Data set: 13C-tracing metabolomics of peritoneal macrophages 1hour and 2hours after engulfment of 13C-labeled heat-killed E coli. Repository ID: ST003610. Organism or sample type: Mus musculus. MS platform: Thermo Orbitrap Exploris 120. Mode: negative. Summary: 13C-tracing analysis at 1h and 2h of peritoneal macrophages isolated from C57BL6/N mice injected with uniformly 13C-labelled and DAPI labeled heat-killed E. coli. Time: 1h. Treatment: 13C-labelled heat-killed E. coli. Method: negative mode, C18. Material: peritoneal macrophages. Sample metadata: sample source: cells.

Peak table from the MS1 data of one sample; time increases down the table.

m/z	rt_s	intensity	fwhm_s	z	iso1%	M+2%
490.130	117	1.2e5	5	-	-	-
97.328	117	1.1e5	1	-	-	-
147.019	117	9.5e4	6	-	-	-
101.061	117	8.8e4	2	-	-	-
141.092	117	8.5e4	4	-	-	-
209.103	117	8.4e4	10	-	-	-
369.127	117	5.4e5	2	1	23	42
623.345	117	5.0e5	1	-	-	-
877.371	117	4.1e5	2	1	51	-
719.441	117	4.1e5	2	1	44	-
405.268	117	2.9e5	16	-	-	-
695.350	117	2.6e5	2	1	38	-
451.087	117	2.5e5	2	1	27	-
77.792	117	2.0e5	2	-	-	-
331.150	117	1.3e5	2	-	-	-
356.172	117	1.3e5	1	-	-	-
343.995	117	1.2e5	5	-	-	-
395.151	117	1.0e5	2	-	-	-
219.088	117	9.3e4	6	-	-	-
214.859	117	9.2e4	4	-	-	-
236.105	117	5.4e5	2	-	-	-
597.305	117	5.3e5	2	1	31	-
270.208	117	4.9e5	2	-	-	-
329.153	117	4.3e5	2	-	-	-
221.155	117	3.5e5	1	-	-	-
343.213	117	3.4e5	2	-	-	-
165.056	117	2.7e5	2	-	-	-
647.320	117	2.5e5	1	-	-	-
412.171	117	1.7e5	3	-	-	-
93.001	117	1.5e5	9	-	-	-
417.156	117	1.1e5	2	-	-	-
389.286	117	1.0e5	2	-	-	-
225.150	117	9.6e4	2	-	-	-
285.065	117	9.1e4	5	-	-	-
271.148	117	7.7e4	3	-	-	-
305.216	118	5.5e5	2	-	-	-
269.176	118	2.1e5	4	-	-	-
533.288	118	1.9e5	1	-	-	-
291.160	118	1.8e5	2	-	-	-
211.134	118	1.3e5	9	-	-	-
287.186	118	1.1e5	7	-	-	-
483.273	118	2.8e5	2	-	-	-
284.223	118	2.3e5	2	-	-	-
341.179	118	8.1e4	2	-	-	-
299.081	118	1.7e5	10	-	-	-
332.174	118	1.5e5	3	2	69	-
372.139	118	1.2e5	6	-	-	-
93.824	118	1.1e5	2	-	-	-
371.226	118	9.3e4	8	-	-	-
421.227	118	7.6e5	1	1	25	-
401.302	118	4.8e5	2	1	27	-
387.287	118	3.4e5	1	-	-	-
337.184	118	2.0e5	3	-	-	-
431.177	118	1.4e5	6	-	-	-
410.162	118	1.3e5	2	-	-	-
425.110	119	7.3e5	2	1	24	-
609.214	119	5.9e5	1	-	-	-
393.172	119	4.9e5	3	1	20	-
383.143	119	4.2e5	2	1	23	43
733.457	119	4.1e5	2	1	62	-
651.376	119	3.5e5	1	1	41	-
709.366	119	3.1e5	2	1	44	-
963.408	119	2.1e5	1	1	49	-
407.187	119	2.1e5	3	-	-	-
637.360	119	2.0e5	1	-	-	-
673.358	119	1.9e5	1	-	-	-
81.296	119	1.6e5	1	-	-	-
327.218	119	1.5e5	3	-	-	-
515.309	119	1.4e5	1	-	-	-
134.897	119	1.3e5	4	-	-	-
559.304	119	5.6e5	1	-	-	-
323.190	119	5.3e5	1	-	-	-
389.326	119	3.6e5	4	-	-	-
228.169	119	1.9e5	2	-	-	-
227.108	119	1.8e5	1	-	-	-
358.126	119	1.4e5	6	-	-	-
248.080	119	1.0e5	4	-	-	-
347.226	119	8.4e4	3	-	-	-
409.262	119	8.1e4	6	-	-	-
229.181	119	7.5e5	3	1	21	-
441.253	119	5.4e5	1	-	-	-
297.047	119	1.6e5	2	-	-	-
465.102	119	1.2e5	2	-	-	-
112.999	119	1.2e5	7	-	-	-
499.126	119	8.0e4	3	-	-	-
128.010	119	7.9e4	15	-	-	-
389.254	119	7.8e4	4	-	-	-
485.279	120	3.2e5	1	-	-	-
329.233	120	2.8e5	2	-	-	-
497.129	120	1.6e5	6	-	-	-
388.253	120	1.4e5	1	-	-	-
183.103	120	8.8e4	4	-	-	-
161.914	120	1.7e5	10	-	-	-
529.305	120	1.7e5	1	-	-	-
535.304	120	1.7e5	2	-	-	-
160.038	120	1.3e5	48	-	-	-
846.622	120	1.1e5	2	-	-	-
449.312	120	1.1e5	2	-	-	-
215.051	120	2.4e5	2	-	-	-
289.054	120	2.1e5	2	-	-	-
97.328	120	2.0e5	4	-	-	-
828.568	120	8.8e4	7	-	-	-
503.108	120	8.6e4	13	-	-	-
341.044	120	4.7e5	3	-	-	-
305.067	120	4.2e5	3	-	-	-
439.125	120	3.5e5	1	-	-	-
271.192	120	3.1e5	2	-	-	-
747.473	120	2.7e5	1	1	57	-
397.158	120	2.0e5	3	-	-	-
699.245	120	2.0e5	1	-	-	-
66.591	120	1.9e5	1	-	-	-
749.572	120	9.8e4	4	-	-	-
312.117	120	9.1e4	6	-	-	-
389.292	121	4.7e5	6	-	-	-
366.218	121	3.8e5	2	-	-	-
473.403	121	3.4e5	2	1	39	-
723.382	121	1.6e5	2	-	-	-
93.824	121	1.4e5	2	-	-	-
155.108	121	1.2e5	6	-	-	-
390.329	121	8.2e4	2	-	-	-
299.186	121	1.7e5	3	-	-	-
411.242	121	1.3e5	2	-	-	-
115.921	121	7.7e4	3	-	-	-
305.176	121	2.9e5	2	-	-	-
237.150	121	2.4e5	4	-	-	-
315.254	121	1.8e5	3	-	-	-
357.228	121	1.0e5	3	-	-	-
277.051	121	9.5e4	4	-	-	-
780.919	121	9.2e4	2	-	-	-
159.939	121	9.0e4	4	-	-	-
585.328	121	8.6e4	2	-	-	-
585.341	121	1.8e5	2	-	-	-
764.524	121	9.7e4	1	-	-	-
842.585	121	9.6e4	4	-	-	-
348.266	121	9.1e4	6	-	-	-
406.271	121	8.9e4	5	-	-	-
417.211	122	6.4e5	2	1	31	-
353.215	122	3.2e5	2	1	31	-
367.085	122	1.7e5	3	-	-	-
966.515	122	1.5e5	4	-	-	-
868.606	122	1.3e5	4	-	-	-
224.028	122	5.7e5	2	-	-	-
827.564	122	1.8e5	13	-	-	-
93.824	122	1.6e5	1	-	-	-
228.990	122	1.5e5	9	-	-	-
285.065	122	1.3e5	2	-	-	-
742.539	122	9.0e4	3	-	-	-
351.221	122	3.2e5	2	-	-	-
445.186	122	3.1e5	1	1	22	-
321.211	122	3.1e5	2	-	-	-
283.191	122	2.5e5	2	-	-	-
511.304	122	2.3e5	2	-	-	-
229.145	122	2.0e5	5	-	-	-
395.239	122	1.9e5	7	-	-	-
343.041	122	1.7e5	3	-	-	-
344.175	122	1.5e5	4	-	-	-
469.818	122	1.4e5	2	-	-	-
537.320	122	1.0e5	2	-	-	-
919.458	123	5.9e5	3	2	75	-
425.258	123	4.8e5	2	-	-	-
778.560	123	3.3e5	9	-	-	-
757.916	123	3.0e5	6	-	-	-
501.111	123	2.0e5	11	-	-	-
463.317	123	1.9e5	1	-	-	-
135.043	123	1.6e5	14	-	-	-
788.915	123	1.4e5	7	-	-	-
526.203	123	1.4e5	14	-	-	-
389.237	123	1.4e5	8	-	-	-
832.607	123	1.3e5	5	-	-	-
768.530	123	1.2e5	6	-	-	-
404.328	123	8.8e4	3	-	-	-
802.559	123	8.2e4	3	-	-	-
489.278	123	5.7e5	2	-	-	-
924.469	123	2.6e5	2	-	-	-
857.675	123	2.0e5	14	-	-	-
464.320	123	1.7e5	2	-	-	-
932.968	123	1.6e5	2	2	92	-
161.022	123	1.5e5	11	-	-	-
820.563	123	1.4e5	2	-	-	-
831.595	123	1.2e5	8	-	-	-
854.591	123	1.1e5	2	-	-	-
371.226	123	9.7e4	3	-	-	-
453.260	123	9.5e4	2	-	-	-
165.019	123	9.4e4	10	-	-	-
853.615	123	9.2e4	2	-	-	-
827.599	123	9.2e4	2	-	-	-
766.415	123	5.5e5	6	-	-	-
255.160	123	1.1e5	3	-	-	-
349.091	123	2.1e5	8	-	-	-
255.197	123	1.3e5	1	-	-	-
345.168	123	1.1e5	1	-	-	-
343.231	123	9.9e4	2	-	-	-
513.310	123	9.1e4	2	-	-	-
125.900	123	9.1e4	6	-	-	-
341.181	123	8.8e4	2	-	-	-
598.370	123	8.3e4	2	-	-	-
391.271	123	8.1e4	2	-	-	-
395.244	124	5.4e5	2	1	26	-
666.060	124	5.2e5	2	1	36	-
358.242	124	3.5e5	2	-	-	-
